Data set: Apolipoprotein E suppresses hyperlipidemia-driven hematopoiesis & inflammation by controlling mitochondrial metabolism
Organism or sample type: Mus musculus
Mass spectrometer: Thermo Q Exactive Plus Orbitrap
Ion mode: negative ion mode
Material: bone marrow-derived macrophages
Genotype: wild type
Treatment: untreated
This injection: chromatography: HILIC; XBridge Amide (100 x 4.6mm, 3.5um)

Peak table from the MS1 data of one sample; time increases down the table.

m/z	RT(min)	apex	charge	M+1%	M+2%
76.9703	16.18	5.4e4	-	-	-
442.0183	16.18	4.8e4	-	-	-
154.9955	16.21	1.1e5	-	-	-
122.0248	16.24	7.7e4	-	-	-
140.9726	16.26	6.2e4	-	-	-
154.9959	16.32	1.1e5	-	-	-
210.9390	16.32	5.8e4	-	-	-
158.9116	16.35	9.6e4	-	-	-
122.0248	16.44	8.6e4	-	-	-
155.0543	16.47	4.0e4	-	-	-
125.9002	16.50	9.8e4	-	-	-
574.6932	16.50	5.5e4	-	-	-
544.6807	16.50	5.4e4	2	57	-
154.9956	16.55	1.2e5	-	-	-
76.9703	16.55	5.9e4	-	-	-
141.0801	16.55	5.2e4	-	-	-
91.0507	16.55	4.0e4	-	-	-
323.1466	16.58	9.5e4	-	-	-
140.9981	16.58	4.3e4	-	-	-
292.8918	16.61	9.2e4	-	-	-
334.9391	16.61	5.8e4	-	-	-
370.9241	16.64	4.2e4	-	-	-
370.8697	16.67	1.1e5	1	32	22
311.9020	16.67	7.8e4	-	-	-
122.0249	16.79	9.7e4	-	-	-
278.0105	16.81	5.6e4	-	-	-
310.9025	16.84	3.2e5	-	-	-
312.8994	16.84	5.5e4	-	-	-
141.0639	16.84	4.4e4	-	-	-
442.8677	16.87	6.2e4	-	-	-
140.9732	16.87	5.0e4	-	-	-
198.9089	16.96	8.0e4	-	-	-
76.9703	16.96	6.8e4	-	-	-
119.0316	16.96	6.5e4	-	-	-
141.0366	16.96	4.3e4	-	-	-
141.0802	16.96	4.0e4	-	-	-
130.9575	17.02	9.9e5	-	-	-
158.9119	17.05	1.2e5	-	-	-
88.9371	17.08	4.3e4	-	-	-
336.8991	17.10	9.1e4	-	-	-
140.9561	17.19	5.5e4	-	-	-
141.0123	17.22	1.2e5	-	-	-
116.9288	17.25	7.2e5	-	-	-
125.9003	17.25	1.2e5	-	-	-
60.0198	17.25	5.0e4	-	-	-
134.9503	17.37	4.4e4	-	-	-
303.0676	17.40	7.8e4	-	-	-
119.0308	17.40	7.4e4	-	-	-
343.0529	17.40	6.2e4	-	-	-
315.0678	17.40	5.9e4	-	-	-
280.0077	17.40	5.8e4	-	-	-
343.0632	17.40	5.4e4	-	-	-
399.1079	17.40	4.3e4	-	-	-
356.0948	17.40	4.1e4	-	-	-
300.0681	17.42	1.7e5	-	-	-
309.1018	17.42	8.5e4	-	-	-
278.0110	17.42	8.2e4	-	-	-
351.1125	17.42	4.6e4	-	-	-
321.0654	17.42	4.2e4	-	-	-
116.9287	17.45	7.6e5	-	-	-
342.0789	17.45	1.4e5	-	-	-
304.0267	17.45	9.7e4	-	-	-
275.0536	17.45	5.6e4	-	-	-
357.0787	17.45	5.6e4	-	-	-
344.0757	17.45	5.4e4	-	-	-
327.0679	17.48	1.2e5	1	19	47
158.9121	17.48	1.1e5	-	-	-
259.0413	17.48	1.1e5	-	-	-
400.1022	17.48	7.3e4	-	-	-
302.0652	17.48	7.2e4	-	-	-
314.0837	17.48	6.7e4	-	-	-
276.0399	17.48	4.3e4	-	-	-
141.0636	17.51	4.4e4	-	-	-
155.0732	17.51	4.1e4	-	-	-
122.0249	17.54	9.1e4	-	-	-
278.0105	17.54	5.6e4	-	-	-
125.9003	17.60	1.5e5	-	-	-
61.0204	17.60	5.6e4	-	-	-
141.0116	17.63	1.2e5	-	-	-
134.8949	17.71	8.5e5	-	-	-
116.9288	17.71	7.9e5	-	-	-
154.8002	17.71	9.2e4	-	-	-
178.8434	17.71	4.2e4	-	-	-
141.0126	17.77	1.3e5	-	-	-
158.9115	17.77	9.5e4	-	-	-
396.9858	17.83	5.0e4	-	-	-
158.9118	17.95	1.3e5	-	-	-
210.9394	17.98	5.5e4	-	-	-
278.0108	17.98	5.0e4	-	-	-
61.0203	18.03	4.2e4	-	-	-
122.0249	18.09	8.5e4	-	-	-
76.9703	18.12	7.8e4	-	-	-
178.8433	18.15	4.4e4	-	-	-
89.0275	18.21	5.8e4	-	-	-
208.9246	18.29	4.6e4	-	-	-
172.9660	18.32	4.1e4	-	-	-
76.9703	18.35	7.0e4	-	-	-
155.0542	18.35	4.5e4	-	-	-
119.0316	18.41	7.8e4	-	-	-
125.9004	18.49	1.3e5	-	-	-
125.9003	18.61	1.1e5	-	-	-
210.9396	18.64	4.8e4	-	-	-
122.0249	18.67	9.3e4	-	-	-
76.9704	18.67	8.0e4	-	-	-
60.0199	18.67	5.0e4	-	-	-
154.9955	18.75	1.2e5	-	-	-
